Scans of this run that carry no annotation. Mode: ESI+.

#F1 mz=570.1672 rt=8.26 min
m/z | Relative
:-: | :-:
570.1674 | 75
540.1281 | 3
538.1434 | 9
524.1288 | 2
372.0602 | 8
371.0661 | 9
370.0636 | 82
369.0616 | 2
355.0404 | 4
340.0171 | 5
322.0596 | 3
307.0524 | 16
232.0968 | 17
201.0781 | 2
182.0891 | 8
181.0855 | 100

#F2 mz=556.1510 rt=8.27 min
m/z | Relative
:-: | :-:
556.1524 | 100
554.1362 | 23
509.1602 | 9
494.1343 | 6
480.1581 | 7
479.1509 | 7
476.1781 | 13
475.1648 | 9
474.1623 | 24
441.1808 | 9
370.0637 | 7
250.9915 | 6
239.0118 | 6
237.0171 | 68
221.9929 | 7
208.0186 | 17
181.0858 | 15
160.0155 | 5

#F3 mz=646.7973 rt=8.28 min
m/z | Relative
:-: | :-:
646.7982 | 13
455.2657 | 4
342.1815 | 9
270.0251 | 4
268.0308 | 37
246.1166 | 11
245.1137 | 100
234.0436 | 6
229.1544 | 6
101.0698 | 6
86.0954 | 4
70.0638 | 15

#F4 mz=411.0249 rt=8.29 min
m/z | Relative
:-: | :-:
411.0264 | 53
335.9930 | 3
309.9989 | 3
309.0056 | 6
307.9996 | 20
294.9728 | 10
293.9779 | 11
292.9761 | 100
291.9708 | 3
277.9525 | 14
274.0124 | 12
261.0049 | 5
259.9960 | 7
258.9885 | 9
245.0125 | 2
241.0310 | 8
230.0391 | 3
223.0933 | 3

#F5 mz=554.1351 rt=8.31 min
m/z | Relative
:-: | :-:
554.1359 | 100
508.1429 | 3
507.1418 | 13
492.1201 | 10
476.1641 | 3
475.1646 | 12
474.1619 | 85
460.1425 | 3
458.1315 | 2
445.1624 | 4
444.1194 | 3
442.1870 | 5
441.1823 | 29
370.0647 | 2
237.0171 | 7
181.0851 | 4

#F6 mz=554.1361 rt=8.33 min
m/z | Relative
:-: | :-:
554.1353 | 80
508.1441 | 3
507.1402 | 14
492.1183 | 11
476.1620 | 5
475.1643 | 17
474.1615 | 100
473.1570 | 3
460.1466 | 3
458.1319 | 3
445.1618 | 4
444.1147 | 4
442.1851 | 5
441.1812 | 34
428.1199 | 2
237.0163 | 3

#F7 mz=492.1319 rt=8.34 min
m/z | Relative
:-: | :-:
492.1318 | 68
474.1215 | 15
446.1270 | 14
445.1238 | 100
70.0642 | 5

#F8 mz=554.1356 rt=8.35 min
m/z | Relative
:-: | :-:
554.1356 | 77
508.1446 | 2
507.1407 | 13
493.1229 | 2
492.1175 | 11
476.1613 | 5
475.1645 | 17
474.1615 | 100
473.1584 | 2
460.1468 | 2
458.1303 | 3
445.1634 | 4
444.1158 | 4
442.1849 | 6
441.1820 | 36
428.1202 | 2
413.1306 | 2

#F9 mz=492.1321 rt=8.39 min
m/z | Relative
:-: | :-:
492.1332 | 61
474.1239 | 11
447.1213 | 4
446.1278 | 13
445.1249 | 100
444.1219 | 5
427.1147 | 9
400.1315 | 3
398.1177 | 3

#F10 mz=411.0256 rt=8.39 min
m/z | Relative
:-: | :-:
411.0262 | 59
335.9962 | 3
309.9975 | 3
309.0060 | 5
308.0002 | 28
294.9739 | 13
293.9775 | 14
292.9763 | 100
291.9720 | 4
277.9539 | 12
274.0113 | 13
261.0015 | 6
259.9949 | 8
258.9891 | 11
245.0138 | 3
241.0328 | 9
227.0154 | 3
226.0089 | 3

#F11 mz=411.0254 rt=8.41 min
m/z | Relative
:-: | :-:
411.0258 | 47
335.9948 | 2
309.9978 | 3
309.0062 | 6
308.0000 | 21
294.9732 | 13
293.9769 | 12
292.9757 | 100
291.9716 | 4
277.9520 | 13
274.0118 | 12
261.0029 | 5
259.9961 | 7
258.9883 | 10
245.0123 | 2
241.0320 | 9
230.0390 | 3
227.0161 | 3

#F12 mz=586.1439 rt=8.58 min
m/z | Relative
:-: | :-:
586.1454 | 100
539.1501 | 6
526.1257 | 8
525.1299 | 15
524.1272 | 82
523.1225 | 2
509.1045 | 2
507.1735 | 3
506.1711 | 16
491.1462 | 3
490.1394 | 2
370.0648 | 6
307.0533 | 2
181.0859 | 7

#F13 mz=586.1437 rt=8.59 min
m/z | Relative
:-: | :-:
586.1449 | 81
539.1509 | 7
526.1251 | 9
525.1295 | 17
524.1268 | 100
523.1254 | 3
509.1027 | 3
507.1733 | 3
506.1702 | 19
491.1458 | 4
490.1404 | 2
370.0639 | 7
181.0858 | 7

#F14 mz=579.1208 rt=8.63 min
m/z | Relative
:-: | :-:
579.1217 | 100
532.1274 | 8
519.1050 | 12
518.1060 | 19
517.1039 | 76
499.1471 | 16
363.0390 | 5
237.0185 | 4
229.1553 | 7
181.0851 | 8
70.0643 | 5

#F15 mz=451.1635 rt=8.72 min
m/z | Relative
:-: | :-:
451.1646 | 100
433.1539 | 9
395.1030 | 23
387.1925 | 14
377.0948 | 7
331.1323 | 32
275.0689 | 15
231.0789 | 11
227.0471 | 10
181.0266 | 16
175.0159 | 89
165.0309 | 26
147.1180 | 8
147.0206 | 18
135.0210 | 12
117.0095 | 31
83.0490 | 35
82.9885 | 9

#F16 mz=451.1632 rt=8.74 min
m/z | Relative
:-: | :-:
451.1650 | 93
433.1576 | 9
395.1033 | 22
387.1943 | 13
377.0907 | 7
331.1324 | 33
275.0684 | 14
231.0786 | 13
227.0481 | 8
181.0263 | 15
176.0194 | 7
175.0157 | 100
165.0322 | 26
147.1169 | 10
147.0205 | 18
135.0202 | 13
117.0098 | 32
83.0487 | 36

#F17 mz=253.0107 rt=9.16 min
m/z | Relative
:-: | :-:
253.0119 | 38
239.9837 | 10
238.9865 | 6
237.9884 | 100
236.9807 | 45
224.9607 | 7
222.9648 | 85
221.9577 | 9
219.0247 | 19
205.0085 | 6
204.0012 | 5
193.9660 | 9
190.9927 | 4
190.0254 | 12
176.0104 | 8
161.0269 | 6
142.0220 | 5
113.0238 | 7

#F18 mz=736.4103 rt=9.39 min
m/z | Relative
:-: | :-:
736.4135 | 83
337.1513 | 15
320.1244 | 6
285.1556 | 5
269.1320 | 18
268.1299 | 100
250.1198 | 6
217.1359 | 10
216.1347 | 63
200.1104 | 5
199.1079 | 45
198.1239 | 9
197.0924 | 10
182.0823 | 6
170.0810 | 5
141.0657 | 7
139.0503 | 12
128.0706 | 9

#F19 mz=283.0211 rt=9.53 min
m/z | Relative
:-: | :-:
283.0217 | 41
268.9995 | 6
267.9991 | 90
254.0237 | 40
252.9748 | 25
249.0349 | 7
239.0009 | 26
235.0179 | 6
223.9768 | 16
220.9836 | 6
220.0359 | 34
219.9908 | 7
218.9872 | 100
206.0198 | 13
194.9786 | 23
189.9888 | 39
165.9807 | 17
160.9915 | 8

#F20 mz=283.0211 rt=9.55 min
m/z | Relative
:-: | :-:
283.0222 | 32
267.9985 | 69
254.0243 | 29
252.9756 | 24
249.0351 | 6
239.0015 | 21
235.0179 | 5
223.9767 | 14
220.9829 | 5
220.0364 | 25
218.9873 | 100
206.0216 | 9
205.0120 | 6
194.9790 | 24
190.9941 | 6
189.9892 | 46
165.9804 | 17
160.9911 | 10

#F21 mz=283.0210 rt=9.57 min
m/z | Relative
:-: | :-:
283.0214 | 31
269.9955 | 6
267.9985 | 64
254.0232 | 34
252.9751 | 22
239.0000 | 22
235.0189 | 6
223.9769 | 17
220.0361 | 22
219.9915 | 5
218.9872 | 100
217.9841 | 4
206.0202 | 14
205.0132 | 5
194.9783 | 23
189.9888 | 46
165.9800 | 14
160.9904 | 9

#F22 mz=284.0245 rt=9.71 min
m/z | Relative
:-: | :-:
284.0253 | 100
269.0025 | 7
267.9992 | 13
254.0225 | 9
253.9797 | 25
252.9754 | 7
238.9975 | 9
236.0222 | 12
222.0073 | 8
220.9989 | 20
220.0365 | 10
219.9908 | 14
218.9872 | 19
194.9788 | 7
192.0009 | 8
190.9938 | 7
189.9888 | 8
159.0207 | 8

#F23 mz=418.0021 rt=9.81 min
m/z | Relative
:-: | :-:
418.0027 | 10
339.0379 | 10
296.0357 | 11
295.0414 | 11
294.0385 | 100
279.0143 | 14
251.9930 | 8
247.0436 | 9
246.0354 | 16
245.0271 | 6
231.0109 | 10
222.9919 | 5
150.9883 | 6
78.9661 | 22

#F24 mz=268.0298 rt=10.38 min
m/z | Relative
:-: | :-:
268.0306 | 52
255.0043 | 10
253.0069 | 76
252.0009 | 17
239.9805 | 7
237.9836 | 100
234.0427 | 13
224.0088 | 8
219.0206 | 11
208.9852 | 12
206.0114 | 5
205.0444 | 28
191.0291 | 12
179.9871 | 5
176.0461 | 10
157.0396 | 4
129.0502 | 5
128.0421 | 4

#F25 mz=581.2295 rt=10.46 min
m/z | Relative
:-: | :-:
581.2324 | 6
315.2106 | 3
314.2080 | 20
270.0264 | 8
269.0326 | 6
268.0309 | 100
267.0285 | 2
253.0073 | 10
234.0430 | 29
221.0359 | 4
220.0260 | 4
219.0191 | 10
205.0447 | 29
201.1232 | 11
197.1293 | 2
176.0481 | 2
169.1326 | 3
155.1176 | 2

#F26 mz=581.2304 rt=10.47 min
m/z | Relative
:-: | :-:
581.2310 | 7
315.2127 | 3
314.2078 | 17
270.0271 | 7
269.0305 | 6
268.0312 | 100
267.0269 | 2
253.0077 | 9
234.0439 | 28
221.0348 | 2
220.0269 | 4
219.0202 | 11
205.0449 | 28
201.1239 | 12
169.1335 | 3
155.1186 | 4
112.1116 | 3

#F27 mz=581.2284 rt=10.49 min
m/z | Relative
:-: | :-:
581.2307 | 6
314.2078 | 17
270.0267 | 9
269.0329 | 6
268.0310 | 100
267.0270 | 3
253.0072 | 11
234.0436 | 33
221.0342 | 4
220.0263 | 5
219.0196 | 13
205.0445 | 39
201.1239 | 15
197.1275 | 4
176.0473 | 3
169.1344 | 4
155.1170 | 3
112.1118 | 2

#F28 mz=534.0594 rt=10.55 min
m/z | Relative
:-: | :-:
486.0565 | 9
424.0268 | 7
392.0531 | 5
270.0278 | 7
269.0321 | 4
268.0309 | 100
253.0085 | 13
234.0425 | 21
220.0259 | 5
219.0210 | 15
205.0444 | 29

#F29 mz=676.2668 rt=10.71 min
m/z | Relative
:-: | :-:
676.2682 | 40
409.2446 | 2
351.1043 | 10
347.9631 | 3
298.1768 | 7
268.0295 | 3
266.0151 | 7
250.9922 | 3
239.0137 | 10
238.0192 | 5
237.0171 | 100
236.0158 | 2
221.9933 | 3
215.1391 | 3
208.0191 | 4
195.1118 | 2
181.0978 | 4
153.1022 | 11

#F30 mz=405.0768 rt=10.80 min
m/z | Relative
:-: | :-:
270.0269 | 8
268.0309 | 100
253.0071 | 17
234.0431 | 22
220.0277 | 4
219.0199 | 24
205.0448 | 33

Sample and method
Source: Burkholderia cenocepacia
Mass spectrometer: impact II
Genotype: wild type
Strain: J2315
Method: positive mode, impact II
Medium: M9 minimal medium
Extract: C18 SPE
Study: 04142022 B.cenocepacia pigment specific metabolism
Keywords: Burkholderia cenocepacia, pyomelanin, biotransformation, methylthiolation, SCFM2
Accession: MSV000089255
